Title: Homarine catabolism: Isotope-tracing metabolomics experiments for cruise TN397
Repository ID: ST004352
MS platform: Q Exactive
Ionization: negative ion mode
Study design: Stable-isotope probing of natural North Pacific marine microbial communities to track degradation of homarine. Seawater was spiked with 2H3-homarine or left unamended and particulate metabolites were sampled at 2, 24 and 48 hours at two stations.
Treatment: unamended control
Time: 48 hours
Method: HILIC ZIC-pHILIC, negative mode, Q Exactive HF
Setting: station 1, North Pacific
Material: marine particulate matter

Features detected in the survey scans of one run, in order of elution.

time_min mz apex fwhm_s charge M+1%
18.36 132.0385 5.4e4 9 - -
18.36 93.0275 5.1e4 47 - -
18.36 227.0573 4.9e4 7 - -
18.36 168.0769 4.9e4 14 - -
18.36 211.9118 4.9e4 6 - -
18.36 121.0589 4.8e4 32 - -
18.36 185.0461 4.8e4 25 - -
18.36 211.0733 4.7e4 13 - -
18.36 153.0297 4.6e4 14 - -
18.36 127.0138 4.0e4 14 - -
18.37 68.0242 7.1e4 26 - -
18.37 126.0185 5.1e4 29 - -
18.37 102.0548 5.1e4 16 - -
18.37 102.9875 4.8e4 21 - -
18.37 122.0236 3.8e4 15 - -
18.39 80.0242 5.9e4 49 - -
18.40 61.0430 5.2e4 7 - -
18.43 155.0453 4.8e4 6 - -
18.45 83.9929 5.0e4 24 - -
18.45 88.0392 4.5e4 16 - -
18.46 61.0012 3.6e5 11 - -
18.46 99.0552 4.9e4 8 - -
18.50 124.0586 5.0e4 7 - -
18.51 137.0459 1.0e5 5 - -
18.51 165.0406 5.3e4 33 - -
18.51 96.0192 5.0e4 35 - -
18.51 153.0659 4.6e4 5 - -
18.53 162.0300 5.5e4 21 - -
18.56 172.0702 4.4e4 8 - -
18.59 199.0734 5.3e4 32 - -
18.59 158.0543 5.2e4 6 - -
18.59 190.0616 4.5e4 28 - -
18.60 175.0618 3.0e5 104 - -
18.60 120.0192 1.4e5 12 - -
18.60 201.0777 9.7e4 16 - -
18.60 115.0501 6.5e4 37 - -
18.60 155.0354 6.1e4 20 - -
18.60 176.0571 6.1e4 29 - -
18.60 180.0772 5.9e4 34 - -
18.60 149.9617 5.3e4 20 - -
18.60 212.2356 4.6e4 8 - -
18.62 93.0082 4.6e5 129 - -
18.62 124.0505 4.6e5 136 - -
18.62 107.0239 4.6e5 51 - -
18.62 97.0395 4.3e5 191 - -
18.62 65.9973 3.9e5 12 - -
18.62 159.0667 3.8e5 16 - -
18.62 150.0664 3.7e5 135 - -
18.62 111.0552 3.7e5 112 - -
18.62 149.0459 2.7e5 57 - -
18.62 138.0663 2.7e5 12 - -
18.62 186.0778 2.4e5 8 - -
18.62 137.0346 2.3e5 83 - -
18.62 140.0455 2.0e5 12 - -
18.62 96.0079 1.9e5 17 - -
18.62 177.0775 1.8e5 40 - -
18.62 173.0825 1.7e5 9 - -
18.62 135.0553 1.6e5 16 - -
18.62 134.0713 1.6e5 9 - -
18.62 152.0456 1.6e5 11 - -
18.62 164.0457 1.4e5 16 - -
18.62 123.0189 1.4e5 15 - -
18.62 98.0348 1.3e5 11 - -
18.62 139.0503 1.2e5 24 - -
18.62 135.0301 1.2e5 52 - -
18.62 161.0824 9.9e4 18 - -
18.62 151.0615 9.6e4 6 - -
18.62 188.0572 8.6e4 19 - -
18.62 172.9761 8.4e4 25 - -
18.62 123.0301 7.3e4 18 - -
18.62 118.0035 6.8e4 19 - -
18.62 176.0458 6.0e4 40 - -
18.62 211.0733 5.7e4 17 - -
18.62 99.0552 5.5e4 18 - -
18.62 208.9495 5.1e4 18 - -
18.62 203.0570 5.1e4 6 - -
18.62 167.0566 4.8e4 11 - -
18.62 141.0659 4.6e4 15 - -
18.62 109.9409 4.3e4 14 - -
18.62 230.1046 4.3e4 8 - -
18.62 164.0569 4.0e4 11 - -
18.63 61.0174 3.9e5 7 - -
18.63 69.0082 2.6e5 38 - -
18.63 76.0028 2.0e5 8 - -
18.63 84.0191 1.9e5 40 - -
18.63 166.0614 1.9e5 11 - -
18.63 114.0185 1.6e5 216 - -
18.63 108.0556 1.5e5 12 - -
18.63 198.0780 1.3e5 35 - -
18.63 190.0728 1.3e5 49 - -
18.63 191.0567 1.1e5 8 - -
18.63 150.0299 1.0e5 30 - -
18.63 165.0773 9.9e4 39 - -
18.63 213.0735 8.5e4 9 - -
18.63 214.0804 8.5e4 63 - -
18.63 228.0886 7.5e4 84 - -
18.63 61.0267 7.3e4 11 - -
18.63 142.0400 7.2e4 27 - -
18.63 97.0032 6.0e4 44 - -
18.63 85.0031 5.6e4 17 - -
18.63 177.0410 5.3e4 19 - -
18.63 61.0046 5.3e4 17 - -
18.63 84.0443 5.2e4 31 - -
18.63 156.0405 4.7e4 6 - -
18.63 256.9464 4.6e4 18 - -
18.63 114.0549 4.4e4 9 - -
18.63 178.0728 4.1e4 5 - -
18.63 139.0615 4.1e4 10 - -
18.65 204.0886 7.0e4 9 - -
18.65 119.0352 6.5e4 13 - -
18.65 228.0695 5.6e4 73 - -
18.65 181.0722 4.9e4 6 - -
18.65 93.0002 4.0e4 38 - -
18.65 222.9295 3.8e4 11 - -
18.65 109.0507 3.8e4 9 - -
18.67 132.0193 7.3e4 26 - -
18.68 93.0446 7.5e4 56 - -
18.68 158.0156 4.5e4 12 - -
18.71 171.1382 5.0e4 17 - -
18.71 112.0505 3.8e4 18 - -
18.73 207.0882 4.5e4 16 - -
18.74 79.0289 7.9e4 14 - -
18.74 164.0649 4.8e4 6 - -
18.74 237.0889 3.8e4 12 - -
18.76 260.8610 6.1e4 10 - -
18.77 116.9274 3.7e5 85 - -
18.77 158.0351 6.5e4 8 - -
18.77 89.9796 4.2e4 13 - -
18.79 158.9245 4.4e5 12 - -
18.79 61.0270 7.4e4 11 - -
18.79 115.0057 6.7e4 15 - -
18.79 167.9268 5.4e4 4 - -
18.79 144.9744 5.3e4 10 - -
18.79 227.0574 3.8e4 6 - -
18.80 78.9578 1.5e5 10 - -
18.80 215.0095 4.4e4 20 - -
18.82 138.9312 1.6e5 11 - -
18.87 117.0910 5.3e4 70 - -
18.87 118.0035 4.2e4 6 - -
18.88 98.9547 9.8e4 10 - -
18.88 134.8936 9.1e4 12 - -
18.90 78.9177 1.7e5 6 - -
18.90 136.9390 1.5e5 6 - -
18.90 155.0354 6.5e4 16 - -
18.90 114.0549 3.9e4 11 - -
18.91 61.0042 8.0e4 15 - -
18.91 85.0395 7.2e4 36 - -
18.93 61.0271 1.1e5 15 - -
18.93 102.9875 5.4e4 26 - -
18.93 92.0129 4.6e4 21 - -
18.93 112.0028 4.4e4 13 - -
18.94 68.0242 5.9e4 24 - -
18.94 171.1382 4.9e4 22 - -
18.94 164.9386 4.0e4 14 - -
18.94 102.0185 3.8e4 18 - -
18.96 196.0623 5.5e4 37 - -
18.97 141.0659 5.0e4 14 - -
18.97 199.0618 4.8e4 4 - -
18.99 185.0462 4.4e4 7 - -
19.01 168.0407 5.7e4 11 - -
19.01 230.1047 5.0e4 19 - -
19.01 135.0383 4.0e4 23 - -
19.02 141.0296 5.2e4 79 - -
19.04 146.0463 4.0e4 6 - -
19.05 142.0400 8.9e4 21 - -
19.05 149.0347 7.5e4 46 - -
19.05 169.0512 7.4e4 51 - -
19.05 176.0571 6.5e4 16 - -
19.05 147.0554 5.8e4 21 - -
19.05 135.0189 5.4e4 21 - -
19.05 108.0443 4.9e4 48 - -
19.05 255.1000 4.4e4 15 - -
19.05 131.0434 4.3e4 9 - -
19.05 215.0094 3.9e4 6 - -
19.07 93.0002 4.5e4 7 - -
19.08 207.0881 4.9e4 11 - -
19.10 61.9981 1.0e5 87 - -
19.11 176.0822 7.1e4 17 - -
19.13 207.9527 6.0e4 19 - -
19.13 144.9742 3.8e4 11 - -
19.16 143.0704 4.9e4 19 - -
19.16 194.9054 4.5e4 22 - -
19.18 80.0242 5.4e4 20 - -
19.18 112.0505 4.9e4 19 - -
19.18 217.0725 4.4e4 6 - -
19.18 155.0452 4.1e4 7 - -
19.18 109.0032 3.8e4 9 - -
19.19 118.0036 4.9e4 23 - -
19.19 243.0998 4.5e4 11 - -
19.19 232.0837 4.2e4 9 - -
19.21 121.0590 5.6e4 23 - -
19.21 180.0772 5.2e4 77 - -
19.21 168.0770 3.9e4 5 - -
19.22 107.0239 4.0e5 17 - -
19.22 69.0082 2.6e5 27 - -
19.22 61.0049 6.4e4 17 - -
19.22 61.0430 5.0e4 13 - -
19.22 177.0410 4.6e4 15 - -
19.22 256.9464 4.4e4 29 - -
19.24 61.1153 2.3e5 25 - -
